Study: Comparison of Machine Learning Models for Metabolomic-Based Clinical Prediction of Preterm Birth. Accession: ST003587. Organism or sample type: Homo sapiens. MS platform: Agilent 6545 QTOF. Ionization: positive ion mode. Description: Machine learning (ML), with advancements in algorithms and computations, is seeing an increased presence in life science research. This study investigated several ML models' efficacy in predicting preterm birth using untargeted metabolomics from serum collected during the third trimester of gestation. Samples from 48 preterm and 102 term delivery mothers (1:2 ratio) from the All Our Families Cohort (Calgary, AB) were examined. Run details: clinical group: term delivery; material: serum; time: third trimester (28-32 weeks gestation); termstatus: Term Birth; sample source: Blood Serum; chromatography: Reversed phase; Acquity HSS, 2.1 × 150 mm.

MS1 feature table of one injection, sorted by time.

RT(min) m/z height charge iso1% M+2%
5.84 302.156 5.9e2 - - -
5.84 273.070 5.6e2 - - -
5.84 425.211 3.6e3 1 19 -
5.84 223.048 2.6e3 - - -
5.84 281.097 2.0e3 - - -
5.84 107.966 1.8e3 - - -
5.84 117.091 1.4e3 - - -
5.84 291.051 1.3e3 - - -
5.84 324.135 1.1e3 - - -
5.84 469.192 6.5e2 - - -
5.84 550.177 6.0e2 - - -
5.84 533.186 5.3e2 - - -
5.84 309.160 5.0e2 - - -
5.84 432.163 5.0e2 - - -
5.85 321.121 3.5e3 1 12 -
5.85 337.093 2.6e3 1 17 20
5.85 360.057 2.3e3 - - -
5.85 297.062 1.7e3 - - -
5.85 377.047 1.3e3 - - -
5.85 345.157 9.1e2 - - -
5.85 456.140 6.7e2 - - -
5.85 189.050 5.4e2 - - -
5.85 243.941 5.3e2 - - -
5.85 259.101 4.8e2 - - -
5.85 449.221 4.8e2 - - -
5.85 212.098 3.3e3 2 21 -
5.85 202.113 3.1e3 2 32 -
5.85 188.000 2.7e3 - - -
5.85 155.038 2.4e3 - - -
5.85 235.092 2.4e3 - - -
5.85 419.194 2.4e3 - - -
5.85 343.067 2.3e3 - - -
5.85 403.228 1.1e3 - - -
5.85 220.086 6.4e2 - - -
5.85 314.148 6.0e2 - - -
5.85 334.137 5.5e2 - - -
5.85 215.115 4.8e2 - - -
5.86 455.170 8.5e2 - - -
5.86 190.000 7.9e2 - - -
5.86 140.068 6.3e2 - - -
5.86 203.065 6.0e2 - - -
5.87 327.142 8.0e2 - - -
5.88 161.065 1.8e3 - - -
5.88 462.024 5.6e2 - - -
5.88 375.234 2.2e3 1 18 -
5.88 581.349 1.7e3 1 28 -
5.89 283.151 2.5e3 - - -
5.89 136.056 1.6e3 - - -
5.89 237.109 1.5e3 - - -
5.89 196.131 1.1e3 - - -
5.89 112.991 9.0e2 - - -
5.89 241.104 3.1e3 - - -
5.89 172.028 3.1e3 - - -
5.89 329.193 2.4e3 - - -
5.89 98.976 5.2e2 - - -
5.90 156.068 9.4e2 - - -
5.90 274.658 8.0e2 - - -
5.90 123.081 1.3e3 - - -
5.90 179.599 8.1e2 - - -
5.90 290.044 7.5e2 - - -
5.90 86.518 6.9e2 - - -
5.90 259.151 5.0e2 - - -
5.92 156.139 1.1e3 - - -
5.93 355.126 1.3e3 - - -
5.94 229.141 1.6e3 - - -
5.94 251.125 1.5e3 - - -
5.94 551.302 4.8e2 - - -
5.94 179.105 1.5e3 - - -
5.94 273.167 1.3e3 - - -
5.94 301.117 6.4e2 - - -
5.95 374.214 1.7e3 - - -
5.95 420.263 6.1e2 - - -
5.95 233.078 2.8e3 1 11 -
5.95 325.161 4.8e2 - - -
5.96 279.156 1.4e3 - - -
5.96 625.376 1.2e3 1 31 -
5.96 152.016 6.1e2 - - -
5.96 289.140 5.3e2 - - -
5.97 419.260 3.5e3 - - -
5.97 223.130 3.1e3 - - -
5.97 223.094 9.6e2 - - -
5.97 169.086 5.8e2 - - -
5.97 157.122 5.1e2 - - -
5.98 287.182 1.5e3 - - -
5.98 195.099 1.1e3 - - -
5.98 209.078 1.1e3 - - -
5.98 327.177 1.0e3 - - -
5.98 139.112 9.0e2 - - -
5.99 333.144 2.1e3 1 17 -
5.99 144.138 1.8e3 - - -
6.00 310.200 4.9e2 - - -
6.01 224.127 6.3e2 - - -
6.02 346.196 5.7e2 - - -
6.03 295.151 1.1e3 - - -
6.03 288.216 8.3e2 - - -
6.03 669.401 6.3e2 - - -
6.03 244.160 6.2e2 - - -
6.04 280.018 1.5e3 - - -
6.04 257.135 6.3e2 - - -
6.04 149.023 1.1e3 - - -
6.04 219.099 7.5e2 - - -
6.04 302.000 5.2e2 - - -
6.06 181.123 5.8e2 - - -
6.06 142.122 4.9e2 - - -
6.07 177.148 9.3e2 - - -
6.07 198.149 6.9e2 - - -
6.07 368.208 6.2e2 - - -
6.07 108.052 5.5e2 - - -
6.08 261.106 9.2e2 - - -
6.09 309.130 2.2e3 1 16 -
6.09 163.568 1.8e3 - - -
6.09 247.154 1.3e3 - - -
6.09 143.055 1.0e3 - - -
6.10 291.117 1.7e3 - - -
6.10 313.161 6.8e2 - - -
6.10 235.094 5.7e2 - - -
6.10 285.101 7.7e2 - - -
6.10 317.192 7.1e2 - - -
6.11 239.162 2.5e3 1 14 -
6.11 251.125 2.1e3 - - -
6.11 244.026 8.0e2 - - -
6.11 222.045 7.2e2 - - -
6.11 236.127 6.3e2 - - -
6.11 257.118 5.4e2 - - -
6.11 253.104 5.2e2 - - -
6.11 315.156 6.1e2 - - -
6.11 224.041 5.1e2 - - -
6.13 357.187 4.8e2 - - -
6.13 178.086 5.5e2 - - -
6.14 271.150 2.8e3 - - -
6.14 255.120 1.1e3 - - -
6.15 390.221 5.3e2 - - -
6.15 225.110 1.0e3 - - -
6.15 224.081 6.6e2 - - -
6.16 202.099 1.9e3 - - -
6.16 301.162 5.4e2 - - -
6.16 164.107 4.8e2 - - -
6.17 339.177 5.4e2 - - -
6.18 285.096 1.1e3 - - -
6.18 552.342 7.9e2 - - -
6.18 343.171 5.8e2 - - -
6.19 265.140 1.2e3 - - -
6.19 296.147 6.5e2 - - -
6.19 303.119 1.3e3 - - -
6.19 233.076 8.8e2 - - -
6.20 211.094 1.6e3 - - -
6.20 125.096 1.1e3 - - -
6.20 134.547 6.9e2 - - -
6.20 347.159 6.4e2 - - -
6.20 551.339 3.5e3 - - -
6.22 233.114 2.9e3 1 18 -
6.22 158.002 5.0e2 - - -
6.23 361.218 5.6e2 - - -
6.23 209.079 5.4e2 - - -
6.24 325.161 6.7e2 - - -
6.24 357.187 3.1e3 1 20 -
6.25 302.232 9.9e2 - - -
6.25 236.128 9.2e2 - - -
6.25 596.368 6.8e2 - - -
6.26 241.141 1.7e3 - - -
6.26 341.192 7.4e2 - - -
6.26 239.161 3.1e3 1 16 -
6.26 305.135 6.7e2 - - -
6.26 177.007 6.1e2 - - -
6.27 595.365 2.6e3 - - -
6.27 237.109 2.1e3 - - -
6.27 180.048 1.0e3 - - -
6.27 183.149 1.9e3 - - -
6.29 225.146 9.5e2 - - -
6.29 197.079 1.4e3 - - -
6.29 169.086 5.9e2 - - -
6.30 639.391 1.7e3 1 28 -
6.30 249.109 1.5e3 - - -
6.30 327.176 5.0e2 - - -
6.31 231.099 7.8e2 - - -
6.31 227.127 7.7e2 - - -
6.32 289.102 7.2e2 - - -
6.32 291.120 6.5e2 - - -
6.32 255.120 3.5e3 1 13 -
6.32 223.094 1.1e3 - - -
6.32 105.033 7.8e2 - - -
6.33 302.031 6.2e2 - - -
6.34 132.004 1.7e3 - - -
6.34 235.130 2.9e3 - - -
6.34 261.109 1.7e3 - - -
6.35 323.145 5.0e2 - - -
6.35 363.215 9.7e2 - - -
6.36 294.167 5.8e2 - - -
6.36 222.146 1.9e3 - - -
6.37 279.156 1.5e3 - - -
6.37 208.075 7.7e2 - - -
6.37 209.115 1.7e3 - - -
6.39 252.156 1.4e3 - - -
6.39 299.145 1.2e3 - - -
6.39 683.417 1.0e3 - - -
6.39 353.202 9.1e2 - - -
6.39 235.094 2.6e3 1 13 -
6.39 197.115 8.3e2 - - -
6.39 212.164 4.8e2 - - -
6.40 157.078 8.5e2 - - -
6.41 61.007 1.0e3 - - -
6.41 265.104 7.3e2 - - -
6.41 242.114 5.1e2 - - -
6.41 375.216 1.0e3 2 47 -
6.42 255.192 2.0e3 - - -
6.42 285.130 1.4e3 - - -
6.42 727.442 5.5e2 - - -
6.43 299.182 6.3e2 - - -
6.43 337.161 2.5e3 1 16 -
6.43 252.123 1.9e3 - - -
6.44 134.096 3.6e3 1 10 -
6.44 122.097 2.0e3 - - -
6.44 293.195 9.3e2 - - -
6.45 329.156 1.4e3 - - -
6.46 243.157 1.9e3 - - -
6.46 390.253 1.2e3 - - -
6.47 195.099 1.6e3 - - -
6.47 341.193 1.0e3 - - -
6.47 192.107 6.1e2 - - -
6.47 297.166 5.8e2 - - -
6.47 275.088 5.5e2 - - -
6.48 433.275 1.4e3 1 23 -
6.48 279.120 1.1e3 - - -
6.48 246.242 1.7e3 1 16 -
6.48 397.229 9.5e2 - - -
6.49 241.177 9.2e2 - - -
6.50 367.135 6.0e2 - - -
6.50 241.104 1.0e3 - - -
6.50 124.551 5.6e2 - - -
6.51 122.964 5.8e2 - - -
6.52 419.242 8.1e2 - - -
6.52 214.143 7.6e2 - - -
6.52 304.028 1.2e3 - - -
6.52 314.232 8.6e2 - - -
6.52 339.177 7.8e2 - - -
6.53 302.031 1.8e3 - - -
6.53 238.177 1.3e3 - - -
6.53 219.174 8.1e2 - - -
6.53 107.085 7.8e2 - - -
6.55 477.302 2.0e3 1 26 -
6.55 238.149 8.7e2 - - -
6.55 441.254 7.1e2 - - -
6.55 287.182 6.3e2 - - -
6.56 193.120 2.2e3 - - -
6.56 432.255 2.2e3 - - -
6.57 521.328 2.4e3 - - -
6.57 297.130 1.1e3 - - -
6.57 291.120 5.4e2 - - -
6.58 227.104 2.5e3 1 12 -
6.58 267.119 1.7e3 1 20 -
6.58 277.140 1.2e3 - - -
6.58 219.099 1.1e3 - - -
6.58 259.130 5.8e2 - - -
6.58 253.140 2.1e3 1 17 -
6.58 294.167 5.8e2 - - -
6.58 463.270 5.3e2 - - -
6.59 122.096 1.8e3 - - -
6.59 263.125 2.0e3 - - -
6.60 295.151 3.6e3 - - -
6.60 144.138 2.7e3 - - -
6.60 208.133 7.7e2 - - -
6.60 522.331 7.3e2 - - -
6.61 566.357 6.3e2 - - -
6.61 329.192 5.7e2 - - -
6.61 387.234 2.1e3 1 20 -
6.61 236.162 5.0e2 - - -
6.62 305.133 1.1e3 - - -
6.62 243.158 1.8e3 - - -
6.62 285.165 1.6e3 - - -
6.62 261.169 1.3e3 - - -
6.62 150.062 6.1e2 - - -
6.63 331.208 1.1e3 - - -
6.63 170.575 1.1e3 - - -
6.63 565.354 2.6e3 - - -
6.63 328.180 7.5e2 - - -
6.64 214.143 1.0e3 - - -
6.64 156.138 5.2e2 - - -
6.65 285.130 9.2e2 - - -
6.65 610.383 6.2e2 - - -
6.67 401.167 2.7e3 - - -
6.67 653.406 2.0e3 - - -
6.67 289.095 1.1e3 - - -
6.67 306.085 6.6e2 - - -
6.68 609.380 2.4e3 - - -
6.68 142.562 2.0e3 - - -
6.68 227.125 2.0e3 - - -
6.68 131.002 7.7e2 - - -
6.68 109.101 1.6e3 - - -
6.68 402.170 4.8e2 - - -
6.69 81.521 1.1e3 - - -
6.69 331.151 5.9e2 - - -
6.71 170.154 9.9e2 - - -
6.71 311.145 6.9e2 - - -
6.72 119.086 5.7e2 - - -
6.72 271.115 3.2e3 1 11 -
6.72 654.409 6.6e2 - - -
6.73 375.234 1.3e3 - - -
6.73 295.151 2.8e3 1 17 -
6.73 697.432 1.2e3 1 30 -
6.74 360.211 1.0e3 2 37 -
6.74 72.937 4.9e2 - - -
6.74 309.166 1.0e3 - - -
6.74 265.176 8.5e2 - - -
6.75 208.133 9.4e2 - - -
6.75 253.177 7.0e2 - - -
6.75 238.145 6.8e2 - - -
6.75 741.458 5.9e2 - - -
6.76 269.172 1.1e3 - - -
6.77 382.224 1.7e3 2 34 -
6.77 301.161 5.3e2 - - -
6.77 261.109 1.2e3 - - -
6.77 297.130 1.2e3 - - -
6.77 275.088 5.2e2 - - -
6.78 177.089 1.1e3 - - -
6.78 237.146 3.2e3 - - -
6.78 123.081 1.2e3 - - -
6.78 257.171 7.8e2 - - -
6.79 193.120 1.5e3 - - -
6.79 404.237 1.5e3 2 43 -
6.79 226.973 1.2e3 - - -
6.79 334.237 1.0e3 - - -
6.79 112.059 5.0e2 - - -
6.80 419.260 8.9e2 - - -
6.81 205.084 6.0e2 - - -
6.82 183.101 1.5e3 - - -
6.82 267.119 1.4e3 - - -
6.82 231.099 1.1e3 - - -
6.82 155.107 5.4e2 - - -
6.82 217.081 6.0e2 - - -
6.82 213.111 5.3e2 - - -
6.83 210.146 2.9e3 1 11 -
6.83 426.250 1.3e3 - - -
6.83 126.549 5.6e2 - - -
6.83 188.165 1.0e3 - - -
6.83 448.765 5.6e2 - - -
6.84 339.177 6.2e2 - - -
6.84 426.751 6.1e2 - - -
6.85 448.264 1.1e3 - - -
6.85 219.174 5.1e2 - - -
6.86 585.269 5.3e2 - - -
6.87 229.119 5.5e2 - - -
6.87 129.070 5.0e2 - - -
6.87 470.276 7.9e2 - - -
6.87 463.286 5.4e2 - - -
6.87 171.117 5.1e2 - - -
6.88 389.213 6.0e2 - - -
6.88 385.218 4.8e2 - - -
6.89 264.158 1.2e3 - - -
6.90 267.156 6.7e2 - - -
6.90 369.141 5.0e2 - - -
6.91 259.054 1.2e3 - - -
6.91 323.182 5.7e2 - - -
6.91 325.161 5.2e2 - - -
6.91 447.271 5.0e2 - - -
6.92 230.175 1.5e3 - - -
6.92 319.117 1.1e3 - - -
6.92 326.052 8.4e2 - - -
6.92 137.096 5.0e2 - - -
6.92 308.184 5.0e2 - - -
6.92 449.211 3.5e3 1 19 -
6.92 222.102 3.0e3 2 25 -
6.92 157.122 2.0e3 - - -
6.92 443.194 1.8e3 1 19 -
6.92 153.091 1.4e3 - - -
6.92 282.101 1.2e3 - - -
6.92 203.128 1.2e3 - - -
6.92 302.044 8.7e2 - - -
6.92 146.565 5.0e2 - - -
6.92 162.068 5.0e2 - - -
6.92 332.068 4.8e2 - - -
6.93 125.096 2.7e3 - - -
6.93 271.151 2.6e3 - - -
6.93 301.198 2.3e3 1 15 -
6.93 142.056 1.4e3 - - -
6.93 287.080 9.8e2 - - -
6.93 112.036 9.6e2 - - -
6.93 107.086 7.7e2 - - -
6.93 202.120 7.7e2 - - -
6.93 355.172 7.2e2 - - -
6.93 492.289 5.8e2 - - -
6.93 109.101 5.3e2 - - -
6.93 465.175 5.2e2 - - -
6.93 298.073 5.1e2 - - -
6.93 132.549 2.0e3 - - -
6.93 323.146 5.7e2 - - -
6.93 167.065 5.0e2 - - -
6.94 205.084 7.6e2 - - -
6.94 135.081 6.5e2 - - -
6.94 289.140 6.4e2 - - -
6.94 291.120 6.3e2 - - -
6.94 198.185 5.9e2 - - -
6.94 439.193 5.2e2 - - -
6.94 433.239 5.0e2 - - -
6.95 241.119 3.6e3 1 12 -
6.95 223.094 3.3e3 1 12 -
6.96 158.154 1.4e3 - - -
6.96 423.198 1.8e3 1 25 -
6.96 255.157 5.4e2 - - -
6.97 279.120 7.8e2 - - -
6.97 279.039 7.2e2 - - -
